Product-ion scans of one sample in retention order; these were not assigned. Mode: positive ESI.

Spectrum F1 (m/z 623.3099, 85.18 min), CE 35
{224.2325, 3} / {226.9479, 5} / {228.2193, 2} / {262.0822, 10} / {265.1327, 3} / {288.0742, 3} / {312.1469, 100} / {313.2422, 58} / {314.2224, 7} / {371.4194, 2}
{442.3428, 1} / {468.1851, 2} / {504.4406, 1} / {508.2786, 2} / {525.4852, 2} / {535.9243, 1} / {565.3362, 6} / {581.6890, 2} / {582.4357, 7} / {588.6890, 1}
{592.3729, 3} / {606.6976, 2}

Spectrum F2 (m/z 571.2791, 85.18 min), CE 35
{166.0950, 7} / {201.0046, 5} / {286.1657, 32} / {287.2618, 7} / {312.1927, 5} / {336.3585, 2} / {338.1807, 3} / {357.2394, 4} / {358.0894, 2} / {364.2764, 4}
{365.3453, 2} / {373.1255, 4} / {401.1966, 8} / {442.3825, 6} / {444.2163, 67} / {445.2475, 16} / {449.3838, 12} / {458.2572, 12} / {459.2601, 3} / {486.2426, 100}
{487.2964, 29} / {553.2530, 2}

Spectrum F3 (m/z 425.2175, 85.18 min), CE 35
{312.1574, 100} / {393.2341, 1} / {407.1453, 1}

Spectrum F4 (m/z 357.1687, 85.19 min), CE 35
{137.0734, 1} / {142.9970, 1} / {161.1141, 2} / {166.9854, 3} / {170.9543, 7} / {175.1361, 1} / {178.0376, 3} / {179.0916, 4} / {181.1243, 14} / {188.1212, 5}
{193.0522, 9} / {194.9597, 2} / {203.0554, 100} / {217.1235, 5} / {233.1498, 4} / {293.1839, 1} / {315.1615, 2} / {325.1891, 5} / {328.2066, 1} / {338.4081, 2}
{339.3371, 9} / {341.2299, 2}

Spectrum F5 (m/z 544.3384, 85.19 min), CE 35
{183.9937, 68} / {185.0957, 26} / {186.1654, 9} / {361.3647, 2} / {383.2773, 1} / {447.3630, 1} / {502.4357, 1} / {527.3712, 100} / {528.4360, 85}

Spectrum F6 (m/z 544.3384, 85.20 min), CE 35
{184.0666, 65} / {526.4119, 100}

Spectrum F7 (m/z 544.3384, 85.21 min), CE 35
{184.0060, 70} / {185.0979, 4} / {526.3823, 100} / {527.5107, 32}

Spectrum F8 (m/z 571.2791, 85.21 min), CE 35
{166.0683, 6} / {201.1020, 6} / {286.1688, 33} / {287.2616, 5} / {298.2116, 2} / {312.1996, 3} / {336.3903, 2} / {357.1971, 6} / {359.0611, 3} / {364.2601, 5}
{373.3118, 4} / {401.1454, 7} / {442.2690, 2} / {444.1760, 87} / {445.3428, 26} / {449.2630, 9} / {458.1957, 14} / {459.2324, 4} / {486.1889, 100} / {487.2678, 40}
{553.3804, 3} / {554.4788, 2}

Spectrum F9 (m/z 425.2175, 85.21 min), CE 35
{312.1899, 100} / {365.2869, 1} / {406.3297, 2} / {407.3665, 1}

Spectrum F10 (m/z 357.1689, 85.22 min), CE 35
{151.0227, 4} / {152.8751, 2} / {161.0758, 3} / {167.0456, 3} / {171.0570, 10} / {174.9915, 2} / {177.1479, 2} / {178.0979, 1} / {179.1123, 3} / {181.0730, 13}
{185.0545, 1} / {188.0877, 4} / {193.1345, 7} / {203.1315, 100} / {217.1137, 5} / {233.1334, 4} / {293.2203, 3} / {297.1680, 1} / {316.1919, 4} / {325.2920, 5}
{339.3006, 9} / {342.1947, 2}

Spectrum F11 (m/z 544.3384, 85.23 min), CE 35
{184.0139, 71} / {526.4250, 100}

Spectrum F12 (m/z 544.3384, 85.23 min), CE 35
{184.0132, 100} / {185.0878, 13} / {526.4186, 93} / {527.4131, 88}

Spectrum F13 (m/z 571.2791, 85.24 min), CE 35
{166.1222, 2} / {201.0922, 8} / {286.3050, 25} / {287.2142, 7} / {312.2415, 4} / {339.0522, 2} / {357.1061, 6} / {358.0575, 2} / {364.1113, 2} / {373.3256, 2}
{401.2145, 8} / {402.3484, 3} / {442.4130, 3} / {444.2444, 80} / {445.3537, 18} / {449.4749, 4} / {450.4948, 2} / {458.3398, 13} / {459.2740, 3} / {486.2729, 100}
{487.3148, 37} / {554.4011, 4}

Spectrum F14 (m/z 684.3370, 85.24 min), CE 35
{273.2854, 3} / {298.0652, 1} / {533.0734, 1} / {570.4243, 6} / {571.3214, 100} / {634.8605, 2} / {649.2128, 1} / {665.4606, 4} / {666.3433, 2} / {667.4979, 2}

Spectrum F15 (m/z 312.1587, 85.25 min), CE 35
{111.9816, 29} / {112.9688, 5} / {113.9401, 2} / {130.9497, 2} / {134.9642, 5} / {161.0477, 9} / {164.1714, 3} / {165.0443, 3} / {166.0507, 3} / {171.0939, 2}
{187.0220, 6} / {192.1358, 12} / {199.1168, 2} / {201.0804, 38} / {211.1826, 2} / {227.0149, 28} / {228.0675, 97} / {229.1212, 100} / {231.1368, 2} / {295.2376, 3}
{296.1546, 7} / {297.3172, 3}

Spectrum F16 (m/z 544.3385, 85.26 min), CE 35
{183.9903, 71} / {526.4984, 100}

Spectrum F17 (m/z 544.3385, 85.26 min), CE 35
{183.9754, 66} / {185.0665, 4} / {526.4467, 100} / {527.4345, 31}

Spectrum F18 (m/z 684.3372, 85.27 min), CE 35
{373.2828, 1} / {480.2146, 1} / {500.3442, 2} / {559.4540, 2} / {566.5529, 2} / {570.5108, 7} / {571.3846, 100} / {572.1761, 2} / {594.1460, 1} / {600.1174, 1}
{625.5038, 2} / {634.7790, 2} / {638.5598, 1} / {648.1859, 1} / {666.2585, 3}

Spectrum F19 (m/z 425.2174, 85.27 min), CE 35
{312.2618, 100} / {407.4732, 1}

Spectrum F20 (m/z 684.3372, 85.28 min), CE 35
{280.9852, 3} / {299.2446, 2} / {362.0646, 1} / {420.3614, 2} / {428.4645, 2} / {432.4406, 2} / {449.5397, 3} / {540.5696, 3} / {541.4373, 4} / {566.9373, 2}
{570.7082, 7} / {571.5106, 39} / {572.4655, 100} / {618.9692, 5} / {623.2342, 4} / {639.3841, 6} / {642.5098, 3} / {643.4921, 3} / {650.4601, 3} / {658.0008, 2}
{666.4298, 3} / {667.4658, 14}

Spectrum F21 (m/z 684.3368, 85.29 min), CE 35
{286.1865, 1} / {299.3603, 2} / {450.4664, 3} / {493.7580, 2} / {521.6448, 3} / {571.3809, 100} / {597.5587, 3} / {600.2524, 2} / {641.5567, 2} / {649.0747, 3}
{654.0190, 5} / {666.5421, 7} / {680.7072, 4}

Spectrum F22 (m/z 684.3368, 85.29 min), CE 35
{260.0187, 3} / {346.9393, 7} / {355.3400, 9} / {357.9937, 6} / {367.1913, 2} / {503.5164, 14} / {510.6863, 11} / {526.4509, 5} / {562.5274, 9} / {571.5482, 51}
{572.4163, 100} / {627.6009, 12} / {639.3934, 7} / {666.5507, 4} / {667.4457, 8} / {676.6293, 4}

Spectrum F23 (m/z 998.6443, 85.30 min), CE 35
{429.0977, 45} / {455.4470, 60} / {564.3685, 18} / {600.2933, 100} / {672.1758, 45} / {735.6187, 65} / {750.5882, 62} / {944.1934, 48} / {962.3777, 39} / {963.7869, 18}
{980.7424, 32}

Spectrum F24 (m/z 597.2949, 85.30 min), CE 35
{201.0949, 13} / {226.8805, 11} / {286.1322, 75} / {312.3217, 100} / {369.2275, 9} / {410.4793, 8} / {415.3549, 7} / {451.3389, 6} / {484.2374, 16} / {512.2677, 11}
{525.5648, 17} / {526.2111, 6} / {560.5135, 11} / {565.3759, 10} / {567.5750, 11} / {568.4976, 43} / {569.2654, 7} / {569.9018, 6} / {578.2321, 28} / {579.2776, 46}
{580.2822, 10} / {582.4662, 28}

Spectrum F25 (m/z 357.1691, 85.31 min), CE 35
{161.1086, 2} / {167.0393, 3} / {171.0608, 9} / {179.2003, 2} / {181.0850, 8} / {185.1469, 1} / {187.9557, 7} / {193.0843, 7} / {203.1267, 100} / {217.0857, 5}
{233.1130, 6} / {297.3071, 2} / {314.2126, 1} / {315.1602, 1} / {316.0550, 2} / {325.2446, 7} / {326.2992, 2} / {327.2496, 1} / {339.1549, 13} / {340.1675, 2}
{341.1404, 3} / {342.1019, 2}

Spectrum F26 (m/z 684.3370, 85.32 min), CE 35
{227.2381, 2} / {296.8488, 2} / {317.2264, 2} / {323.2053, 2} / {421.5073, 3} / {430.6531, 2} / {462.3583, 2} / {485.2683, 2} / {506.5050, 3} / {536.4046, 2}
{571.3727, 36} / {572.3724, 100} / {600.4534, 3} / {611.4634, 5} / {612.3478, 3} / {623.4587, 3} / {639.0705, 7} / {648.2381, 4} / {654.3448, 2} / {667.1966, 2}
{669.2392, 2} / {673.4362, 2}

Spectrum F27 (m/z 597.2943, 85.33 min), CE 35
{201.2161, 11} / {227.0766, 9} / {286.2850, 100} / {311.0562, 6} / {312.1483, 80} / {384.3859, 4} / {462.4337, 4} / {497.6979, 5} / {512.3173, 16} / {525.4877, 15}
{526.0954, 4} / {547.3884, 7} / {551.4979, 11} / {556.3703, 8} / {559.3759, 11} / {561.0408, 11} / {568.5366, 26} / {578.3065, 21} / {579.3243, 35} / {580.7413, 5}
{581.8510, 16} / {583.5261, 13}

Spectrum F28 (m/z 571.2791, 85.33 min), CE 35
{201.0603, 3} / {202.1017, 3} / {286.3594, 12} / {287.2159, 13} / {313.1704, 4} / {332.1266, 3} / {357.1298, 2} / {358.2044, 6} / {364.3512, 2} / {365.2627, 3}
{401.2621, 3} / {402.2047, 7} / {443.0189, 5} / {444.2914, 18} / {445.2786, 50} / {446.2930, 14} / {450.4283, 9} / {458.2390, 3} / {459.3237, 12} / {486.4037, 24}
{487.2986, 100} / {488.3508, 16}

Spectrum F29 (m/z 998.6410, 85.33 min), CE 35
{522.5382, 64} / {538.3708, 20} / {539.7097, 13} / {550.9067, 25} / {622.2877, 17} / {649.5182, 81} / {673.5239, 65} / {706.4440, 18} / {876.3337, 22} / {885.6935, 15}
{945.5391, 44} / {950.5258, 46} / {952.1864, 100}

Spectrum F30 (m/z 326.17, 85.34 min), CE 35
{97.9754, 10} / {161.0033, 10} / {164.9908, 32} / {175.0224, 3} / {185.2197, 5} / {187.0780, 6} / {197.1579, 5} / {204.1743, 20} / {212.9787, 9} / {225.2244, 7}
{227.1221, 100} / {229.1718, 7} / {237.0218, 13} / {255.1469, 79} / {257.1731, 8} / {268.2627, 3} / {269.1429, 7} / {270.2627, 9} / {285.2246, 8} / {297.2215, 7}
{309.2488, 4} / {311.1169, 3}

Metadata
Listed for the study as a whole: food metagenome, blank sample
Acquired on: LTQ-FT (Thermo Fisher Scientific)
Run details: food: Pork sausage Vienna; organism: food metagenome
Title: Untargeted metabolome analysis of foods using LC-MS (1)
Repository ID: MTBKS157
